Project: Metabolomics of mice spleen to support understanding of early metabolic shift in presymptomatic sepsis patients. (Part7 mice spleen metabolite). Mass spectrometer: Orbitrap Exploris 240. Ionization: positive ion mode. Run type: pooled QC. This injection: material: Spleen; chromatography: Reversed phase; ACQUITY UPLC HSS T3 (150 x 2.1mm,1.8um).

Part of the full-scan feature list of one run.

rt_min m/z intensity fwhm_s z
10.75 644.494 3.8e5 6 -
10.76 683.424 4.0e5 6 2
10.78 661.411 5.1e5 5 2
10.82 639.398 6.3e5 6 2
10.83 512.416 5.3e5 7 1
10.84 617.385 8.9e5 5 2
10.84 496.421 7.2e5 5 1
10.84 576.378 3.3e5 5 1
10.86 368.425 3.5e5 70 -
10.87 336.326 3.4e5 11 1
10.87 424.363 3.2e5 7 -
10.88 595.371 8.9e5 6 2
10.92 573.358 9.1e5 6 2
10.94 540.447 4.5e5 5 1
10.95 551.345 9.7e5 5 2
10.97 529.332 8.7e5 5 2
10.97 399.358 4.2e5 5 1
11.00 732.547 3.3e5 4 1
11.02 683.294 6.7e5 110 -
11.02 507.319 6.4e5 6 2
11.04 253.214 6.2e5 5 1
11.04 255.232 4.3e5 7 -
11.04 688.521 4.3e5 5 1
11.06 644.494 6.3e5 5 1
11.06 485.306 4.2e5 6 1
11.09 600.468 7.7e5 5 1
11.09 908.552 3.4e5 5 1
11.10 413.266 1.1e6 12 1
11.12 556.442 9.6e5 5 1
11.13 864.526 4.1e5 6 1
11.15 512.416 1.1e6 5 1
11.17 820.500 4.6e5 6 1
11.18 468.389 1.2e6 5 1
11.19 275.258 2.0e6 5 1
11.19 292.285 3.7e5 5 -
11.20 654.332 1.7e6 6 1
11.20 424.363 1.3e6 5 1
11.20 776.473 4.3e5 6 1
11.20 659.287 3.2e5 5 -
11.21 380.337 9.3e5 5 1
11.21 363.311 5.9e5 5 1
11.22 677.335 1.5e6 111 -
11.22 319.284 9.4e5 5 1
11.22 336.311 6.7e5 5 1
11.25 732.447 4.3e5 5 1
11.28 269.247 3.7e5 7 -
11.29 688.421 3.4e5 6 1
11.30 682.290 2.2e6 111 -
11.31 678.338 4.8e5 102 -
11.39 660.308 8.8e5 102 -
11.42 699.267 3.2e5 104 -
11.43 702.536 4.2e5 8 1
11.47 658.510 6.0e5 9 1
11.50 553.408 5.0e5 25 1
11.52 614.484 6.9e5 9 1
11.54 570.458 8.9e5 8 1
11.57 526.431 8.7e5 9 1
11.60 482.405 8.4e5 9 1
11.64 255.232 4.3e5 6 1
11.64 371.363 2.8e5 6 -
11.66 438.379 6.2e5 9 -
11.68 315.253 5.0e5 5 1
11.74 371.316 1.1e6 13 1
11.75 554.176 5.8e5 5 1
11.75 371.101 2.9e5 6 1
11.79 658.510 5.4e5 8 -
11.84 430.389 7.9e5 5 1
11.87 570.458 7.4e5 8 -
11.91 440.410 9.5e5 5 1
11.97 438.379 5.9e5 9 -
11.99 300.290 4.0e5 7 -
12.03 598.453 2.8e5 10 1
12.19 278.245 8.6e5 6 1
12.32 526.431 2.8e5 8 1
12.36 482.405 2.9e5 7 -
12.42 289.274 2.9e5 12 1
12.46 479.371 3.3e5 32 -
12.70 628.499 3.0e5 12 -
12.76 584.473 4.1e5 12 1
12.81 540.447 4.5e5 13 1
12.89 496.421 4.3e5 13 1
12.91 452.394 3.4e5 13 1
12.92 282.279 1.1e6 7 1
12.92 304.261 3.0e5 6 -
13.02 313.274 2.0e6 7 1
13.02 348.311 8.7e5 7 1
13.02 369.240 6.7e5 7 1
13.16 496.421 2.8e5 8 1
13.29 132.958 2.1e6 83 -
13.31 540.447 3.0e5 10 -
13.79 132.958 1.9e6 30 -
13.98 496.421 2.9e5 8 1
14.05 452.395 2.8e5 7 -
14.10 654.259 5.8e5 45 1
14.13 649.303 3.3e5 48 -
14.64 312.326 2.9e6 16 1
14.90 628.195 3.3e5 8 1
